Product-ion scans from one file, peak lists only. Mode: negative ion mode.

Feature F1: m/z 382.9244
strong (>30%): 78.956
medium (5-30%): 59.010 148.962 154.974 158.926 166.978 208.924 214.939 226.940 238.939 266.929 276.904
weak (<5%): 136.962 156.929 156.939 174.946 196.922 288.894 346.898

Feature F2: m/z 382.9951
strong (>30%): 59.010
medium (5-30%): 42.996 78.956 96.966 134.042 302.885 304.935
weak (<5%): 61.983 78.916 80.910 88.982 96.950 138.981 209.070 267.000 320.879 320.894 321.971 364.911 364.978

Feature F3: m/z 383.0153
strong (>30%): 59.011 171.005
medium (5-30%): 78.915 80.911 87.967 123.951 135.027 140.971 142.972 325.174 329.031
weak (<5%): 72.938 80.959 87.972 89.963 138.983 140.980 144.962 193.979 195.973 242.007 325.195

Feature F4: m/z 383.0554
strong (>30%): 59.010 78.956
medium (5-30%): 42.999 78.915 80.918 96.968 108.056 134.045 229.107 232.980 248.966 263.094 268.964 285.079 302.885 320.882 364.884
weak (<5%): 41.998 57.034 118.949 136.046 141.026 142.029 156.934 166.978 201.106 217.104 224.957

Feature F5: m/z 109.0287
strong (>30%): 76.966
medium (5-30%): 59.964 60.973 91.018 109.025
weak (<5%): 65.000 75.955 80.020 81.031 90.981

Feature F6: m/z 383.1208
strong (>30%): 125.033
medium (5-30%): 41.997
weak (<5%): 59.010

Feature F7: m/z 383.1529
strong (>30%): 125.032
medium (5-30%): 41.996
weak (<5%): 59.010

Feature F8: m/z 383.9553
strong (>30%): 78.956 158.925 248.981 275.911
medium (5-30%): 59.012 60.013 96.963 153.987 156.927 174.939 213.955 228.952 248.968 254.050 267.961 290.910 297.054 340.057

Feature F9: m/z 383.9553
strong (>30%): 78.956 153.988 156.932 248.970 275.911
medium (5-30%): 59.009 60.015 96.964 96.973 136.962 158.921 162.053 195.943 218.894 228.954 269.963 290.915 293.923 321.878 329.914
weak (<5%): 42.000 42.997 120.041 135.977 137.028 137.044 164.027 176.923

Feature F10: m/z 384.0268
strong (>30%): 78.957 248.975
medium (5-30%): 59.011 60.013 61.985 88.983 96.967 110.032 132.026 156.934 174.943 176.998 254.975 366.014
weak (<5%): 78.912 85.030 134.037 134.049 168.991 169.011 176.934 233.930 269.952 272.978 303.898 305.007 321.876 340.071

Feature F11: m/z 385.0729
strong (>30%): 59.011

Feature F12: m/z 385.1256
strong (>30%): 59.011
medium (5-30%): 112.934 168.039 168.962 179.014
weak (<5%): 41.996 61.987 73.024 78.914 163.055 165.042 194.039 211.058 255.224

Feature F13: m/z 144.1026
strong (>30%): 60.015 61.985 99.925 144.103
medium (5-30%): 59.009

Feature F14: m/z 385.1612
strong (>30%): 59.012
medium (5-30%): 164.000 164.068
weak (<5%): 64.947 72.003 78.915 80.913 100.040 103.047 119.989 130.047 130.082 147.038 163.975 163.988 205.025 248.973

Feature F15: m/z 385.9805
strong (>30%): 59.010 135.025 160.036
medium (5-30%): 289.988 367.969

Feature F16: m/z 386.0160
strong (>30%): 78.956 158.921
medium (5-30%): 59.010 96.967 176.934 256.959 368.000 386.022
weak (<5%): 60.013 176.988 271.959 274.968 287.917 288.039 306.051

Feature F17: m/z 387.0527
strong (>30%): 59.010
medium (5-30%): 61.983 96.019 105.012 113.030 122.032 139.022 149.002 157.022 165.037 182.035
weak (<5%): 41.996 45.991 61.013 80.909 114.013 160.039 164.997 204.022 325.187

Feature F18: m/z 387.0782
strong (>30%): 59.010
medium (5-30%): 71.011 78.957 115.001 132.027 149.007 156.041 165.037 173.101 227.113 253.087 271.101 289.114
weak (<5%): 80.911 96.004 112.044 131.076 131.086 173.090 210.088 211.063 227.124 228.096

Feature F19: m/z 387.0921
strong (>30%): 59.011
medium (5-30%): 78.956 132.024 165.047 173.105 210.088 211.069 227.109 271.105 289.113
weak (<5%): 80.910 96.004 96.952 114.998 131.073 149.000 156.071 173.116 211.078 212.955 223.028 281.008 289.099

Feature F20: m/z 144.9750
strong (>30%): 56.994 59.011 60.990
medium (5-30%): 55.014 57.033 114.956

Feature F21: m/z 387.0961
strong (>30%): 59.010 149.007 165.037 291.205
medium (5-30%): 61.985
weak (<5%): 74.985 79.951 91.021 297.052 325.187

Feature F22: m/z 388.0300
strong (>30%): 59.010 128.029 143.041 308.075
medium (5-30%): 60.015 78.952 149.005 165.031 166.035 177.001 179.047 197.058 210.086 291.037 388.031

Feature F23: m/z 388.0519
strong (>30%): 59.011 134.043 197.031
medium (5-30%): 41.995 45.988 60.014 61.985 78.952 80.958 121.031 121.993 126.029 127.011 133.985 136.978 139.001 150.001 150.010 154.021 154.949 160.032 165.001 165.038 166.040 177.994 178.005 221.984 325.189

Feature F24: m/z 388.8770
strong (>30%): 59.010
medium (5-30%): 92.924
weak (<5%): 129.017 149.012 236.109 258.915 352.853

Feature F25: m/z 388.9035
strong (>30%): 78.955 136.962 174.945 214.940
medium (5-30%): 59.011 154.972 196.928 232.948
weak (<5%): 158.921 254.939

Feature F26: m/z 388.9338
strong (>30%): 78.956 136.960 174.943 214.941
medium (5-30%): 59.013 154.972 196.928 232.950
weak (<5%): 158.926 254.938 334.899

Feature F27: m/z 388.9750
strong (>30%): 59.010 78.954 96.956 254.945
medium (5-30%): 79.955 140.998 156.932 159.004 160.894 174.948 194.903 200.931 213.025 228.961 233.960 236.102 254.954 260.875 274.882 291.070 291.085 292.876 292.900 293.176 298.826 334.859 334.874

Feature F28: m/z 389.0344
strong (>30%): 59.012 132.021 154.008 175.030

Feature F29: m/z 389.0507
strong (>30%): 59.011 96.956
medium (5-30%): 165.042 291.090
weak (<5%): 78.956 150.002 174.941 175.052 194.984 213.019 228.950 254.943 293.174 298.839 334.838 352.951

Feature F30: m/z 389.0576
strong (>30%): 59.010
medium (5-30%): 89.032 103.000 132.035 193.032 193.043
weak (<5%): 87.006 131.033 158.014 167.034 213.006 297.047

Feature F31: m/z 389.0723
strong (>30%): 59.011
medium (5-30%): 78.957 96.964 111.014 159.892 177.089 195.097 220.146 221.146 221.159 232.924 236.102 239.084 274.863 274.877 274.886 283.081 292.883 327.066 352.853

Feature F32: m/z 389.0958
strong (>30%): 59.010 149.007 151.005 165.039 167.033
medium (5-30%): 150.008 166.040 221.150 236.104 352.856
weak (<5%): 59.964 61.984 74.986 91.018 96.960 223.024 281.020 291.202 293.193 297.042

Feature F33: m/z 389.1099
strong (>30%): 59.009
medium (5-30%): 78.955 96.963 136.960 149.005 154.967 154.979 174.945 196.920 214.939 221.144 232.948 232.956 236.098 293.173 309.092 371.104 371.115

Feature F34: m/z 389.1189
strong (>30%): 59.011 192.053
medium (5-30%): 147.025 166.039 236.072

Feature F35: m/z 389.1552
strong (>30%): 59.010 192.049
medium (5-30%): 61.984 236.076
weak (<5%): 167.034 167.873

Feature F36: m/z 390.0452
strong (>30%): 78.956 96.966 136.962
medium (5-30%): 59.012 60.015 192.054 202.033 221.157 232.043 250.063 252.073 257.922 292.065 353.860
weak (<5%): 86.020 156.936 167.038 168.022 172.952 190.034 199.019 213.951 215.934 216.048 222.145 234.065 235.047 236.096

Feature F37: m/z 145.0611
strong (>30%): 83.011

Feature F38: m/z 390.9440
strong (>30%): 59.012 241.073
medium (5-30%): 103.452 255.086

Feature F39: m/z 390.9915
strong (>30%): 59.010 78.956 96.968 184.002
medium (5-30%): 41.996 136.962 148.960 154.974 166.973 198.924 205.988 214.937 234.901 234.926 252.929 258.912 258.944 274.900 303.956

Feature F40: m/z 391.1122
strong (>30%): 195.051
weak (<5%): 180.027

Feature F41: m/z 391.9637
strong (>30%): 187.044
medium (5-30%): 61.985 115.019 186.046 242.075 257.916 258.922
weak (<5%): 59.010 89.023 241.061 256.090 312.926

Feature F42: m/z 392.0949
strong (>30%): 59.010 87.012 127.944 180.063 204.030 222.072 241.067 242.059 244.056

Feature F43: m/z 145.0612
strong (>30%): 41.996 58.027
medium (5-30%): 56.994 60.989 74.021 82.026 84.042
weak (<5%): 41.000 59.012 67.027 83.011 109.036 127.052

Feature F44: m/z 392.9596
strong (>30%): 59.011 258.924
medium (5-30%): 187.038
weak (<5%): 61.989 188.036 284.914 297.146 312.933

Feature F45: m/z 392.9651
strong (>30%): 59.012
medium (5-30%): 103.006 118.980 157.027 159.004 201.019 206.970 258.923 296.858 297.005 297.153 314.881
weak (<5%): 114.998 115.014 120.976 138.984 139.015 140.896 144.977 144.989 162.970 198.985 210.904 216.995 232.916 248.977 254.903 274.879

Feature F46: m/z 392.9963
strong (>30%): 59.010
medium (5-30%): 103.002 297.003
weak (<5%): 42.997 78.958 120.973 127.020 138.984 157.029 162.969 162.983 172.989 191.000 192.991 201.017 206.974 211.000 216.995 219.032 248.973 254.901 278.989 279.003 292.881 292.897 296.870 314.879 356.844

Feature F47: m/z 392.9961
strong (>30%): 59.010 102.997
medium (5-30%): 89.032 132.037 138.984 172.983 173.036 192.996 201.015 206.968 278.998 297.010
weak (<5%): 85.027 104.005 115.014 118.973 120.977 139.014 157.027 162.963 162.986 163.004 175.043 201.024 234.997 260.986 297.153

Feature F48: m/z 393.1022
strong (>30%): 153.039
medium (5-30%): 110.034
weak (<5%): 196.043

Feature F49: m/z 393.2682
strong (>30%): 255.233
medium (5-30%): 59.010 283.271 297.154 297.238 297.253
weak (<5%): 61.986 119.014 255.264 279.233 297.279

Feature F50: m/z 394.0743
strong (>30%): 78.956 156.929 213.957
medium (5-30%): 59.010 74.023 97.038 102.999 105.989 114.978 140.070 143.041 158.022 165.062 169.057 183.082 195.951 210.090 214.046 227.063

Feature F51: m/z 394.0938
strong (>30%): 57.972 135.030
medium (5-30%): 59.011 92.021 258.053
weak (<5%): 109.039 144.043 188.031
